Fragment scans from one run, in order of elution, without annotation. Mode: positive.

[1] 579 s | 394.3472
mz          Height [%]
-----------------------
394.347     100.0
134.097     37.8
184.075     25.4
262.259     7.1
322.252     6.3
323.252     4.1
264.261     4.0

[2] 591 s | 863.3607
mz          Height [%]
-----------------------
863.360     100.0
147.047     18.0
189.098     8.5
184.074     8.3
191.074     5.7
177.115     3.9
299.067     3.9
148.050     3.8
195.055     3.2
437.250     3.1

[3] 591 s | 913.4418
mz          Height [%]
-----------------------
147.047     100.0
913.434     60.7
133.087     34.7
177.111     32.0
191.074     30.9
189.094     17.8
283.021     15.2
210.116     14.6
89.061      14.4
355.076     13.5

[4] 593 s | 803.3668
mz          Height [%]
-----------------------
184.073     100.0
147.048     24.0
803.373     21.7
621.488     13.5
146.983     9.7
191.072     8.3
145.069     7.2
623.499     6.8
225.044     6.8
133.083     5.9

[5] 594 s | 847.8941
mz          Height [%]
-----------------------
847.894     100.0
184.076     83.7
147.046     56.5
191.073     19.3
145.065     16.2
189.098     15.6
148.045     11.4
299.068     11.1
283.176     10.9
356.069     10.8

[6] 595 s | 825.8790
mz          Height [%]
-----------------------
184.073     100.0
825.877     69.4
147.047     35.7
189.092     14.2
145.068     11.3
133.088     10.8
225.045     10.2
191.073     10.0
89.061      8.9
185.077     8.8

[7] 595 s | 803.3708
mz          Height [%]
-----------------------
184.074     100.0
147.049     28.1
803.370     23.4
621.489     11.2
146.982     8.3
299.058     8.0
191.072     7.7
145.066     7.4
745.497     7.0
747.493     6.8

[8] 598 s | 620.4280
mz          Height [%]
-----------------------
540.009     100.0
620.430     56.5
477.990     39.9
558.017     32.2
452.364     23.3
455.988     22.0
451.356     20.9
475.994     18.9
393.969     16.8
413.981     15.4

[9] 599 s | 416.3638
mz          Height [%]
-----------------------
151.077     100.0
191.107     26.6
152.079     23.9
150.068     17.5
416.363     14.7
123.083     6.6
177.089     6.6

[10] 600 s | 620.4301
mz          Height [%]
-----------------------
540.008     100.0
620.430     38.2
477.990     32.5
558.017     30.7
393.970     20.4
455.994     18.5
475.994     15.9
452.360     14.7
331.956     13.4
451.353     10.6

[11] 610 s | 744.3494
mz          Height [%]
-----------------------
184.074     100.0
713.489     73.9
714.493     48.6
713.411     9.2
715.491     7.9
185.077     7.7
164.008     5.1
355.072     4.9
603.530     4.4
149.098     4.1

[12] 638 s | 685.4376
mz          Height [%]
-----------------------
685.437     100.0
496.272     1.1

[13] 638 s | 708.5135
mz          Height [%]
-----------------------
551.328     100.0
607.391     87.6
495.263     79.2
663.457     49.6
552.334     39.7
664.457     32.3
496.268     28.9
439.211     20.0
608.399     19.0
184.077     9.7

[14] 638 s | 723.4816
mz          Height [%]
-----------------------
685.439     100.0
551.330     54.3
495.266     47.1
607.389     38.6
686.446     17.7
496.270     17.4
663.454     17.0
608.397     16.3
552.336     12.1
664.455     10.9

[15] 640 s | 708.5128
mz          Height [%]
-----------------------
551.330     100.0
495.264     93.2
607.395     64.6
663.452     45.5
552.332     30.0
496.270     25.9
608.394     24.7
664.455     23.4
439.203     18.4
609.394     7.2

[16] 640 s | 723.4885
mz          Height [%]
-----------------------
685.437     100.0
495.266     67.6
551.330     63.0
607.394     54.7
663.458     25.9
552.335     22.9
686.444     21.5
608.397     20.2
496.274     19.8
664.458     12.9

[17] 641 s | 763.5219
mz          Height [%]
-----------------------
184.072     100.0
101.072     34.0
185.073     14.5
761.566     4.6

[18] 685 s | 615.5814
mz          Height [%]
-----------------------
615.581     100.0
613.344     3.4

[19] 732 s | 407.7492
mz          Height [%]
-----------------------
184.073     100.0
163.015     75.4
189.006     57.2
124.999     40.6
174.989     30.8
335.167     26.3
185.013     22.7
86.096      19.4
181.025     18.9
170.996     18.7

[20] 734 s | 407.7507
mz          Height [%]
-----------------------
184.074     100.0
163.015     81.0
335.167     60.4
333.152     40.7
125.000     37.0
189.006     33.7
256.004     23.0
174.989     20.6
181.027     19.5
336.172     19.4

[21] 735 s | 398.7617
mz          Height [%]
-----------------------
337.205     100.0
319.194     35.2
339.223     30.7
163.016     23.4
331.215     22.0
338.209     19.7
184.072     19.0
115.961     14.3
313.205     14.3
125.000     12.0

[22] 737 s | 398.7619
mz          Height [%]
-----------------------
337.205     100.0
115.959     30.3
163.014     28.6
319.190     27.9
339.218     23.2
133.969     21.8
331.215     20.9
184.074     19.4
338.209     17.8
125.000     15.0

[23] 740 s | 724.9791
mz          Height [%]
-----------------------
701.963     100.0
703.961     50.3
683.952     28.8
582.014     17.4
702.969     15.8
681.950     15.1
711.954     11.9
713.962     11.8
602.023     9.6
685.943     8.0

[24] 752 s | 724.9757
mz          Height [%]
-----------------------
701.958     100.0
703.957     46.1
683.952     32.3
711.950     19.4
582.020     18.0
681.956     15.2
702.963     14.1
713.950     11.9
602.024     11.2
724.975     9.5

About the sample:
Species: Homo sapiens
MS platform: maXis
Run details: material: plasma
Study: S aureus infection biomarkers
Tags: GNPS, Metabolomics, plasma, human
